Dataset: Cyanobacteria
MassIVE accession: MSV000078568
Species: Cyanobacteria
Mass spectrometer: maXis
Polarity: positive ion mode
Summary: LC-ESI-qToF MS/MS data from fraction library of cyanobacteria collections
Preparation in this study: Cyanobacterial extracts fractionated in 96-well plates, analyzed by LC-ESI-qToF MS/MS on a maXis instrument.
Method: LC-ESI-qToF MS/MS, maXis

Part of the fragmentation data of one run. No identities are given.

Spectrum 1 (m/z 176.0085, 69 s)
146.007:0.49
138.996:0.06
138.001:0.09
137.001:1.00
134.959:0.06
117.002:0.14
116.005:0.32
107.994:0.07
106.999:0.63
101.003:0.27
100.971:0.07
98.992:0.14
97.993:0.75
89.978:0.06

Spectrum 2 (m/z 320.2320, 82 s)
258.997:0.14
241.986:0.16
241.159:0.06
240.985:0.51
226.881:0.07
203.999:0.07
180.983:0.12
166.971:0.07
164.970:0.12
163.973:0.07
163.029:0.07
162.972:1.00
112.032:0.09
107.974:0.07

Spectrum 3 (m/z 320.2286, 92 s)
258.999:0.10
244.930:0.08
241.993:0.09
241.076:0.07
241.021:0.12
240.987:0.60
180.983:0.25
165.971:0.06
163.975:0.13
163.004:0.09
162.973:1.00
157.104:0.06
125.000:0.07
101.005:0.07

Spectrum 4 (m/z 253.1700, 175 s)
253.169:1.00
251.123:0.13
206.977:0.05
199.116:0.06
194.984:0.07
192.019:0.05
188.048:0.05
161.030:0.06
152.988:0.05
146.076:0.05
131.053:0.05
116.002:0.06
109.027:0.05
105.072:0.12

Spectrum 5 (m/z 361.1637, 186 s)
361.160:1.00
359.222:0.19
287.164:0.07
273.068:0.10
257.126:0.08
232.076:0.07
229.071:0.07
197.129:0.07
190.062:0.09
189.051:0.30
173.075:0.07
169.097:0.07
161.056:0.09
149.065:0.07

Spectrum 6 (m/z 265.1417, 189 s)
265.140:1.00
263.125:0.11
249.123:0.07
234.103:0.07
229.018:0.08
226.052:0.07
225.149:0.07
203.072:0.07
183.009:0.07
164.971:0.07
142.944:0.07
133.065:0.07
130.081:0.07
119.083:0.07

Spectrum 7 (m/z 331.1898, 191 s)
331.188:1.00
329.169:0.12
314.183:0.07
313.172:0.12
271.170:0.11
266.146:0.06
257.975:0.07
255.183:0.05
245.226:0.05
240.226:0.07
213.138:0.06
151.074:0.05
147.076:0.05
73.986:0.06

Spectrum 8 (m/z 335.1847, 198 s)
335.182:1.00
333.184:0.13
333.116:0.08
315.194:0.12
257.979:0.12
217.098:0.09
208.184:0.10
207.092:0.09
189.081:0.08
185.099:0.08
179.960:0.14
173.099:0.16
118.988:0.09
95.086:0.09

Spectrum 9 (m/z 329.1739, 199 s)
329.171:1.00
327.157:0.08
313.171:0.07
245.107:0.07
234.106:0.06
225.098:0.05
198.095:0.06
178.999:0.06
175.076:0.08
169.006:0.06
143.081:0.06
139.860:0.05
133.101:0.06
109.102:0.06

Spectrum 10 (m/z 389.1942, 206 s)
389.190:0.75
387.226:0.23
365.160:0.24
355.193:0.23
343.151:0.78
303.113:0.18
286.152:0.22
285.143:0.25
245.115:0.50
241.120:0.18
231.098:0.99
205.083:0.19
191.066:1.00
133.070:0.20

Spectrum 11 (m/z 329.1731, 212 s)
329.171:1.00
327.158:0.13
313.177:0.12
295.166:0.06
258.093:0.06
219.146:0.06
217.117:0.07
187.113:0.06
175.985:0.07
163.052:0.07
157.096:0.07
155.090:0.06
141.075:0.06
131.084:0.09

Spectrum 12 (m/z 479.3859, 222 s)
479.381:1.00
420.299:0.08
417.401:0.09
399.144:0.10
361.162:0.09
327.396:0.09
313.185:0.10
281.114:0.10
246.974:0.11
228.187:0.11
183.081:0.08
174.087:0.10
162.968:0.09
112.068:0.09

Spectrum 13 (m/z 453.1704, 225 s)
453.167:1.00
445.228:0.06
413.182:0.06
373.203:0.06
371.185:0.07
345.069:0.08
308.979:0.07
217.084:0.07
206.876:0.07
187.116:0.07
149.062:0.07
147.047:0.07
123.075:0.06
121.068:0.07

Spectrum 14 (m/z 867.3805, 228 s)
787.447:0.03
762.526:0.04
478.157:0.03
455.237:0.03
455.166:0.16
454.170:0.19
453.345:0.05
453.165:1.00
438.202:0.05
437.193:0.10
359.115:0.04
270.037:0.03
205.085:0.03
197.096:0.03

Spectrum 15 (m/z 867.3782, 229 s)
546.327:0.06
454.168:0.27
453.165:1.00
447.907:0.05
438.197:0.10
437.194:0.10
407.237:0.07
372.183:0.06
368.098:0.05
351.111:0.06
288.200:0.06
287.140:0.06
253.196:0.05
183.114:0.06

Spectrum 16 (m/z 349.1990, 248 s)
349.196:1.00
342.652:0.07
311.138:0.05
310.896:0.05
307.177:0.06
299.196:0.07
293.098:0.05
265.082:0.05
249.049:0.05
229.986:0.08
222.062:0.05
217.041:0.06
202.016:0.06
114.146:0.06

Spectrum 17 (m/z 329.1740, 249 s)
327.153:0.70
312.167:0.10
279.182:0.10
278.185:0.16
277.178:1.00
251.160:0.08
249.185:0.12
241.085:0.08
217.081:0.13
212.082:0.30
201.079:0.16
200.078:0.62
138.062:0.09
109.065:0.10

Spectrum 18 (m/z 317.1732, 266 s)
317.172:1.00
315.226:0.37
315.190:0.32
315.105:0.10
315.064:0.07
300.285:0.08
297.187:0.16
279.226:0.07
257.135:0.08
227.154:0.08
214.072:0.08
185.096:0.07
145.096:0.07
143.121:0.08

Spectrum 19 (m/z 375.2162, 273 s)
375.211:0.32
373.195:0.20
358.206:0.07
357.202:0.12
301.214:0.08
288.133:0.18
287.126:1.00
280.141:0.07
248.132:0.15
243.100:0.06
193.086:0.08
192.073:0.12
191.068:0.09
95.049:0.08

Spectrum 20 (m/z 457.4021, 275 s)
457.399:1.00
398.328:0.07
338.106:0.07
327.119:0.06
320.771:0.06
319.838:0.07
287.315:0.06
277.134:0.06
227.082:0.07
159.111:0.06
158.078:0.06
153.049:0.07
137.060:0.06
116.070:0.14

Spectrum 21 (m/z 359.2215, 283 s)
359.219:1.00
357.199:0.13
339.121:0.09
331.185:0.08
331.156:0.12
285.154:0.08
270.181:0.09
219.036:0.08
207.154:0.08
197.123:0.10
175.994:0.08
161.101:0.08
141.069:0.08
93.068:0.09

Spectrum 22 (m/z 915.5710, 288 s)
890.308:0.08
833.698:0.09
627.348:0.08
625.363:0.20
624.365:0.38
623.359:0.65
540.190:0.08
350.168:0.08
349.165:0.14
337.175:0.11
332.156:0.36
331.158:1.00
331.106:0.09
151.005:0.16

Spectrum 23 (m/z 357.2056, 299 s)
355.280:1.00
339.186:0.23
319.113:0.13
313.168:0.16
312.165:0.42
311.162:0.97
301.172:0.13
271.165:0.48
270.158:0.92
233.110:0.16
229.119:1.00
216.107:0.13
176.081:0.14
163.070:0.14

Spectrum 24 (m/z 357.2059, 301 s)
357.203:1.00
355.278:0.31
339.196:0.12
339.164:0.11
312.160:0.33
311.161:0.75
271.162:0.18
270.155:0.96
269.146:0.16
233.110:0.15
230.123:0.17
229.117:0.54
216.110:0.11
131.083:0.14

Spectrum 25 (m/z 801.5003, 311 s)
801.497:1.00
799.523:0.10
797.554:0.14
435.800:0.12
409.876:0.11
404.250:0.10
385.239:0.10
375.207:0.11
367.151:0.10
338.253:0.12
306.107:0.11
282.123:0.12
245.157:0.12
177.133:0.10

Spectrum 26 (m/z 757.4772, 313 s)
757.468:1.00
704.915:0.09
688.561:0.08
603.396:0.10
438.200:0.09
418.232:0.09
417.221:0.14
363.210:0.10
341.206:0.08
279.182:0.09
271.104:0.09
259.124:0.08
215.100:0.08
198.103:0.08

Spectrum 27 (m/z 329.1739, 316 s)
329.172:1.00
327.213:0.06
327.187:0.07
327.158:0.08
309.243:0.06
289.167:0.08
285.204:0.07
261.144:0.07
241.184:0.06
218.056:0.07
203.007:0.07
179.952:0.06
173.130:0.06
135.077:0.10

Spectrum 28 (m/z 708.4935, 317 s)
708.491:1.00
691.458:0.41
419.115:0.22
401.230:0.48
371.154:0.37
367.152:0.24
355.167:0.37
311.146:0.21
234.204:0.30
233.190:0.22
159.089:0.26
155.107:0.21
133.086:0.24
121.063:0.47

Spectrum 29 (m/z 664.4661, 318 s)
664.459:1.00
647.436:0.22
508.259:0.19
428.321:0.19
358.203:0.50
357.204:0.65
271.125:0.26
269.155:0.19
242.286:0.18
233.188:0.54
231.095:0.33
190.089:0.19
165.025:0.18
133.086:0.39

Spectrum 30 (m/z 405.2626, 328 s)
405.261:1.00
403.240:0.09
387.250:0.08
313.277:0.07
303.071:0.09
301.203:0.07
293.132:0.10
276.115:0.08
234.109:0.08
194.092:0.07
155.085:0.08
155.063:0.08
133.065:0.07
119.083:0.07

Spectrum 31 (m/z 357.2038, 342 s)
357.201:1.00
355.283:0.44
355.188:0.63
341.284:0.08
339.194:0.07
305.209:0.10
305.151:0.08
288.923:0.09
283.145:0.08
243.179:0.07
209.015:0.07
182.130:0.08
178.150:0.09
151.035:0.11

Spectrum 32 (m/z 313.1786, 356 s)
313.176:1.00
311.277:0.12
311.254:0.11
295.229:0.09
278.146:0.09
273.193:0.08
255.170:0.09
217.128:0.09
208.055:0.08
189.133:0.08
179.101:0.08
167.084:0.09
141.066:0.07
107.970:0.08

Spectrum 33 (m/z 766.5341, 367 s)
766.529:1.00
724.357:0.23
700.447:0.22
479.006:0.23
414.244:0.23
371.159:0.26
356.190:0.24
355.293:0.25
341.209:0.24
321.157:0.24
247.193:0.39
247.124:0.24
147.083:0.26
133.083:0.21

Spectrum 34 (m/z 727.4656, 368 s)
727.457:1.00
723.510:0.03
706.450:0.03
641.349:0.03
529.608:0.03
474.981:0.03
465.001:0.02
451.132:0.03
375.179:0.03
259.092:0.04
244.133:0.02
214.113:0.04
178.112:0.03
154.105:0.02

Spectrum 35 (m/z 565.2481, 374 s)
565.243:1.00
560.307:0.09
551.222:0.16
550.216:0.10
537.242:0.14
536.237:0.13
521.216:0.12
499.346:0.09
493.254:0.11
476.248:0.11
475.198:0.09
296.126:0.09
205.017:0.10
151.015:0.09

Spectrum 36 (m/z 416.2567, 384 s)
416.254:0.50
413.233:0.37
385.226:0.32
380.302:0.21
359.204:0.25
338.238:0.48
337.234:1.00
331.147:0.44
287.120:0.22
271.151:0.37
207.100:0.35
189.081:0.23
178.046:0.20
121.105:0.24

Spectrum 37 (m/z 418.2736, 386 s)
418.271:1.00
416.248:0.04
415.899:0.02
343.215:0.02
337.233:0.07
294.150:0.02
271.226:0.02
267.108:0.02
219.099:0.04
207.098:0.06
181.108:0.04
165.132:0.02
137.099:0.03
122.102:0.02

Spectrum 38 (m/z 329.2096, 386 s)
329.207:1.00
327.127:0.10
309.127:0.06
286.318:0.06
286.281:0.06
279.160:0.05
263.129:0.05
234.884:0.06
202.832:0.08
184.972:0.05
167.084:0.07
142.080:0.07
125.987:0.05
102.090:0.05

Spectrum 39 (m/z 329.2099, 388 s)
329.208:1.00
327.235:0.03
325.251:0.03
325.219:0.02
319.225:0.03
286.320:0.02
283.165:0.04
238.119:0.02
237.168:0.02
207.097:0.12
205.118:0.02
198.098:0.02
159.122:0.02
129.071:0.02

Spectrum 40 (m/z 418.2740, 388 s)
418.268:1.00
416.224:0.07
404.132:0.06
375.077:0.06
359.210:0.06
341.206:0.06
338.241:0.05
337.241:0.08
251.095:0.07
247.137:0.06
246.034:0.07
158.898:0.06
155.098:0.05
131.979:0.06

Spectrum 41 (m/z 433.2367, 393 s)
433.233:1.00
406.162:0.07
404.992:0.07
375.281:0.09
319.117:0.07
273.180:0.07
252.178:0.07
229.109:0.07
228.108:0.15
226.955:0.09
217.079:0.08
163.004:0.07
133.086:0.08
132.994:0.09

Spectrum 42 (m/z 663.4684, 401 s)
663.466:1.00
596.407:0.11
572.823:0.12
426.153:0.10
360.070:0.10
345.203:0.09
341.220:0.22
339.186:0.20
310.198:0.11
273.110:0.10
253.998:0.09
205.117:0.11
205.051:0.10
158.963:0.09

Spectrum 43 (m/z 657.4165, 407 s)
657.407:1.00
593.204:0.08
385.226:0.18
344.220:0.09
343.222:0.19
335.127:0.08
331.160:0.10
320.164:0.30
319.162:0.21
285.104:0.09
272.167:0.09
270.115:0.15
269.115:0.24
207.100:0.08

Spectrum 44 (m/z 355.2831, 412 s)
355.281:0.74
323.226:0.14
278.185:0.16
277.179:1.00
251.051:0.10
249.181:0.12
242.128:0.08
241.151:0.08
147.076:0.10
137.060:0.28
111.053:0.09
110.065:0.10
109.063:0.14
97.097:0.08

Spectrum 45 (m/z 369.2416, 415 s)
369.238:1.00
367.270:0.03
351.190:0.03
334.195:0.03
326.663:0.03
309.211:0.06
277.177:0.27
245.118:0.04
205.082:0.03
203.175:0.05
193.101:0.04
164.085:0.04
163.151:0.03
137.061:0.05

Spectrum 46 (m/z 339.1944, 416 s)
339.192:1.00
337.138:0.04
335.142:0.04
321.161:0.04
319.154:0.05
297.173:0.04
281.215:0.04
227.110:0.03
218.024:0.03
193.121:0.04
184.117:0.04
169.106:0.04
143.071:0.03
117.077:0.03

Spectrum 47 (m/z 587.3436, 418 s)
587.348:0.04
518.242:0.02
431.265:0.04
351.153:0.02
331.160:0.11
320.109:0.02
315.149:0.02
314.151:0.20
313.146:1.00
273.278:0.02
241.122:0.02
216.042:0.03
215.034:0.04
187.078:0.02

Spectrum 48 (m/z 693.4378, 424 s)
693.446:0.07
360.221:0.36
359.219:1.00
358.205:0.05
357.203:0.11
342.212:0.10
341.207:0.10
287.121:0.05
272.133:0.13
271.129:0.63
259.130:0.06
245.112:0.13
230.125:0.04
193.083:0.04

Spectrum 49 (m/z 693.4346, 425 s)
693.428:0.10
691.364:0.04
525.331:0.04
360.222:0.20
359.220:1.00
358.207:0.06
357.201:0.11
341.209:0.22
287.151:0.06
272.133:0.08
271.129:0.69
245.113:0.16
241.118:0.07
217.112:0.05

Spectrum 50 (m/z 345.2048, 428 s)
345.202:1.00
343.223:0.15
343.129:0.01
328.242:0.01
307.264:0.01
303.182:0.01
300.199:0.01
299.193:0.01
296.171:0.01
293.222:0.01
263.135:0.01
239.035:0.01
202.814:0.01
155.087:0.01

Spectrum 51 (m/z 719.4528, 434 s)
386.236:0.25
385.232:1.00
369.240:0.14
367.225:0.17
360.223:0.10
359.216:0.44
357.199:0.10
356.188:0.11
339.192:0.37
313.176:0.10
285.152:0.07
258.160:0.12
219.099:0.08
181.083:0.09

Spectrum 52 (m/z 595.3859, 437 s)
595.384:0.10
525.289:0.07
333.185:0.07
321.179:1.00
316.163:0.11
315.156:0.09
289.144:0.07
255.132:0.07
249.115:0.07
220.935:0.07
177.086:0.08
161.098:0.08
142.101:0.09
105.039:0.07

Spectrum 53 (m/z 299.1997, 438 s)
299.196:1.00
297.236:0.06
283.204:0.05
229.121:0.07
225.119:0.05
199.127:0.04
185.142:0.06
181.102:0.07
169.103:0.05
149.094:0.08
147.081:0.04
145.064:0.05
143.857:0.04
111.118:0.04

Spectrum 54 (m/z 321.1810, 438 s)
321.178:1.00
319.227:0.10
319.137:0.07
289.130:0.06
257.179:0.06
245.207:0.06
221.103:0.06
219.177:0.06
191.107:0.08
176.112:0.07
173.129:0.06
165.094:0.07
151.113:0.07
144.089:0.05

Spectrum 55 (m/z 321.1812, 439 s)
321.179:1.00
319.222:0.12
319.126:0.07
275.230:0.06
275.194:0.09
257.189:0.11
245.114:0.06
177.125:0.07
169.100:0.07
165.125:0.08
162.096:0.09
150.138:0.06
133.110:0.06
105.070:0.08

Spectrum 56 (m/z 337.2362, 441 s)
337.232:1.00
335.174:0.11
320.228:0.11
319.220:0.25
315.165:0.11
277.221:0.10
263.159:0.16
236.132:0.16
235.129:0.93
223.124:0.15
194.125:0.25
165.090:0.13
149.092:0.12
110.035:0.14

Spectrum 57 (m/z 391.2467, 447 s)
391.245:1.00
389.182:0.03
374.299:0.04
364.841:0.03
342.185:0.03
341.173:0.03
303.210:0.03
263.180:0.10
262.177:0.27
261.171:0.05
259.218:0.03
234.183:0.03
178.128:0.03
107.087:0.03

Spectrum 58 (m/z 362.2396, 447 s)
362.243:0.12
343.216:0.10
316.686:0.09
309.159:0.08
303.234:0.10
259.130:0.08
234.117:0.26
233.114:1.00
221.114:0.18
220.210:0.09
211.072:0.10
192.112:0.25
175.107:0.09
131.085:0.09

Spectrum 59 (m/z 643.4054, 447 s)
641.360:0.06
342.179:0.21
341.178:1.00
338.250:0.07
327.228:0.06
326.203:0.08
325.197:0.12
311.199:0.07
309.145:0.08
196.091:0.07
189.071:0.07
187.144:0.07
182.996:0.06
150.898:0.07

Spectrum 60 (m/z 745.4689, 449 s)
745.463:0.03
743.434:0.03
386.235:0.15
385.235:1.00
383.220:0.04
368.229:0.05
367.220:0.08
327.127:0.03
270.157:0.04
259.125:0.03
235.093:0.05
219.099:0.04
180.070:0.06
179.065:0.24

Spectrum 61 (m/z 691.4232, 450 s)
379.197:0.03
361.236:0.05
359.208:0.04
358.207:0.23
357.202:1.00
354.678:0.02
333.148:0.02
331.215:0.03
307.073:0.02
258.122:0.06
257.113:0.59
233.121:0.03
226.951:0.02
165.125:0.02

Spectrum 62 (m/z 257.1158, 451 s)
257.113:1.00
255.206:0.06
255.117:0.07
226.094:0.07
195.212:0.06
189.161:0.07
186.102:0.05
175.137:0.06
172.084:0.07
170.069:0.05
169.100:0.06
149.130:0.05
143.104:0.07
95.049:0.08

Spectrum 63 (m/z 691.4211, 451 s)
359.209:0.04
358.206:0.24
357.203:1.00
294.232:0.01
286.113:0.02
258.116:0.07
257.114:0.43
243.093:0.02
206.090:0.02
190.093:0.02
145.097:0.01

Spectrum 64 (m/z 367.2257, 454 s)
367.222:1.00
365.319:0.20
365.271:0.16
365.198:0.13
328.139:0.09
324.165:0.11
285.183:0.09
281.225:0.08
226.034:0.08
191.109:0.08
187.026:0.08
159.976:0.09
156.960:0.08
139.953:0.08

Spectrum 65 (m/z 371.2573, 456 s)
371.254:1.00
369.240:0.05
369.187:0.04
332.229:0.04
328.114:0.04
327.199:0.04
305.248:0.05
300.686:0.04
298.209:0.04
278.924:0.04
259.121:0.04
206.082:0.04
147.101:0.04
117.066:0.05

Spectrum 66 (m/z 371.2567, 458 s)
371.256:1.00
369.257:0.10
369.180:0.05
369.142:0.05
368.230:0.11
360.713:0.05
333.149:0.05
314.903:0.05
301.176:0.06
267.170:0.05
253.089:0.06
246.118:0.05
70.009:0.05
48.979:0.07

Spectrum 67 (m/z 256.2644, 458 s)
256.261:1.00
239.143:0.04
227.140:0.04
219.204:0.05
212.929:0.05
202.166:0.05
197.969:0.04
196.066:0.04
184.025:0.04
173.133:0.04
161.091:0.04
155.174:0.05
123.124:0.04
102.090:0.07

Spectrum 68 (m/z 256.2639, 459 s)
256.263:1.00
251.199:0.05
240.193:0.04
213.918:0.04
213.121:0.04
190.909:0.04
177.139:0.05
153.025:0.04
149.041:0.05
124.118:0.05
100.075:0.05
99.116:0.04

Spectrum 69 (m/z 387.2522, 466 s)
387.248:0.83
369.239:0.21
300.165:0.25
299.160:0.83
298.155:0.12
287.162:0.12
275.163:0.14
259.160:0.21
258.158:1.00
257.151:0.09
218.123:0.11
217.119:0.74
181.081:0.08
135.076:0.11

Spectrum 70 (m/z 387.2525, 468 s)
387.249:0.75
385.219:0.09
384.329:0.11
369.241:0.13
300.165:0.22
299.161:1.00
275.155:0.12
273.144:0.10
259.163:0.19
258.159:0.88
257.152:0.11
217.149:0.09
217.118:0.37
178.097:0.12

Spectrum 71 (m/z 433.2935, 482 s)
433.292:1.00
431.275:0.07
430.260:0.12
415.268:0.10
376.169:0.06
347.218:0.07
294.940:0.07
294.202:0.07
226.999:0.07
226.949:0.19
215.066:0.07
165.020:0.07
145.121:0.08
90.978:0.06

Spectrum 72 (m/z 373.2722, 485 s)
373.271:1.00
371.284:0.13
371.157:0.11
370.145:0.12
364.256:0.11
351.168:0.12
340.168:0.11
332.183:0.15
308.268:0.12
295.241:0.11
274.158:0.11
219.105:0.11
193.082:0.12
152.067:0.13

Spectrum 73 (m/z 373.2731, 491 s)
373.271:1.00
371.253:0.11
371.171:0.07
357.198:0.07
355.271:0.07
353.181:0.07
352.370:0.06
332.259:0.07
332.165:0.07
331.251:0.07
325.664:0.06
306.902:0.08
282.131:0.08
189.054:0.07

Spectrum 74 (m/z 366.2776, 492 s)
366.275:1.00
343.870:0.05
332.270:0.06
331.255:0.05
309.208:0.04
278.107:0.05
275.128:0.05
268.196:0.05
238.015:0.05
231.132:0.05
181.988:0.04
172.853:0.04
161.132:0.04
157.047:0.05

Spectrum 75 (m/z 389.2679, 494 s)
389.265:0.57
387.297:0.14
371.257:0.25
302.181:0.29
301.178:1.00
300.167:0.15
292.164:0.15
289.174:0.12
277.176:0.17
262.186:0.12
260.175:0.70
259.173:0.14
219.135:0.42
166.098:0.13

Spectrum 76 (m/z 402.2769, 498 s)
402.276:1.00
400.314:0.11
400.089:0.07
399.326:0.12
387.223:0.08
382.231:0.08
376.351:0.08
357.188:0.08
355.208:0.08
299.163:0.08
283.273:0.07
277.119:0.08
199.043:0.07
149.136:0.09

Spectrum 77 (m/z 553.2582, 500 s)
553.256:1.00
551.358:0.47
551.309:0.14
423.303:0.11
419.187:0.10
386.210:0.10
362.928:0.10
243.124:0.10
187.111:0.12
173.076:0.28
155.031:0.10
154.049:0.10
136.988:0.11
130.163:0.10

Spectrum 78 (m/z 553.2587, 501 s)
553.253:1.00
551.361:0.10
470.909:0.05
467.206:0.07
423.225:0.06
419.172:0.05
410.849:0.07
273.213:0.08
271.082:0.06
255.161:0.07
237.076:0.06
213.005:0.06
188.076:0.05
173.077:0.19

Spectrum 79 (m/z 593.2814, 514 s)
593.276:1.00
582.867:0.14
565.233:0.11
535.258:0.14
534.251:0.13
533.249:0.22
506.221:0.12
505.276:0.09
505.218:0.18
473.238:0.12
365.225:0.09
283.265:0.09
256.973:0.09
226.984:0.10

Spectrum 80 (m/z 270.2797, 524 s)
270.278:1.00
268.118:0.03
207.206:0.03
203.144:0.04
193.118:0.03
185.094:0.03
175.909:0.04
159.066:0.04
128.954:0.03
123.080:0.03
117.070:0.03

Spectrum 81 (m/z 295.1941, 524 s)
293.281:0.06
293.243:0.14
293.202:0.11
293.177:0.06
257.246:1.00
239.233:0.18
191.173:0.06
167.038:0.06
160.135:0.16
149.140:0.05
137.128:0.06
133.088:0.06
125.111:0.06
98.059:0.05

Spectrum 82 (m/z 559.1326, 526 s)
559.133:0.22
557.357:0.17
517.314:0.10
387.211:0.11
373.106:0.10
329.171:0.13
303.216:0.14
302.213:0.34
301.210:1.00
276.191:0.09
224.064:0.09
215.104:0.10
203.041:0.10
161.134:0.09

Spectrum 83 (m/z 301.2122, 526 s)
301.209:1.00
284.099:0.09
276.264:0.10
258.248:0.25
257.188:0.34
240.237:0.17
215.173:0.18
213.160:0.09
189.131:0.08
175.106:0.12
173.095:0.10
159.118:0.12
145.099:0.25
131.085:0.12

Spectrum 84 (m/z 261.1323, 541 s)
261.130:1.00
259.281:0.05
259.082:0.08
195.952:0.06
187.149:0.04
180.952:0.04
171.117:0.05
167.986:0.05
162.956:0.06
149.011:0.06
140.983:0.05
139.031:0.04

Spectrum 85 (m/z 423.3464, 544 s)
423.343:1.00
421.197:0.07
412.242:0.06
369.134:0.08
361.155:0.08
338.195:0.06
310.210:0.06
297.227:0.07
288.958:0.06
288.919:0.11
175.076:0.07
174.913:0.07
159.119:0.07
149.019:0.06

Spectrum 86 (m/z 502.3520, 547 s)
502.348:1.00
500.348:0.09
463.222:0.09
459.336:0.10
437.252:0.08
411.280:0.09
391.307:0.08
388.864:0.11
385.221:0.10
377.250:0.09
369.164:0.10
358.267:0.11
306.898:0.09
240.255:0.12

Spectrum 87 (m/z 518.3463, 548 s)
518.341:1.00
493.962:0.18
443.303:0.20
380.264:0.19
333.115:0.18
299.110:0.17
277.085:0.46
267.157:0.20
253.073:0.22
219.095:0.17
208.049:0.18
186.986:0.17
182.001:0.16
171.010:0.16

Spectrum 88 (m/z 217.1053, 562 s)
217.104:1.00
215.125:0.10
196.150:0.07
164.088:0.06
149.133:0.05
106.062:0.08

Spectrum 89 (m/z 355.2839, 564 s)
355.282:1.00
353.299:0.20
353.245:0.19
353.194:0.11
336.710:0.06
331.296:0.10
289.161:0.07
288.917:0.06
284.174:0.06
257.184:0.07
253.133:0.07
220.932:0.07
158.963:0.11
113.080:0.08

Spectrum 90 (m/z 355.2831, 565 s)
355.281:1.00
353.302:0.14
353.254:0.23
353.215:0.07
331.164:0.10
322.121:0.07
314.759:0.09
313.288:0.09
299.324:0.07
289.920:0.07
275.256:0.07
251.231:0.08
248.139:0.07
189.011:0.09

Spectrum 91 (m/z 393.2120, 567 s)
393.209:1.00
391.146:0.09
390.162:0.08
371.194:0.10
353.200:0.07
329.240:0.09
329.189:0.11
313.175:0.08
306.892:0.08
272.112:0.08
260.932:0.08
179.118:0.09
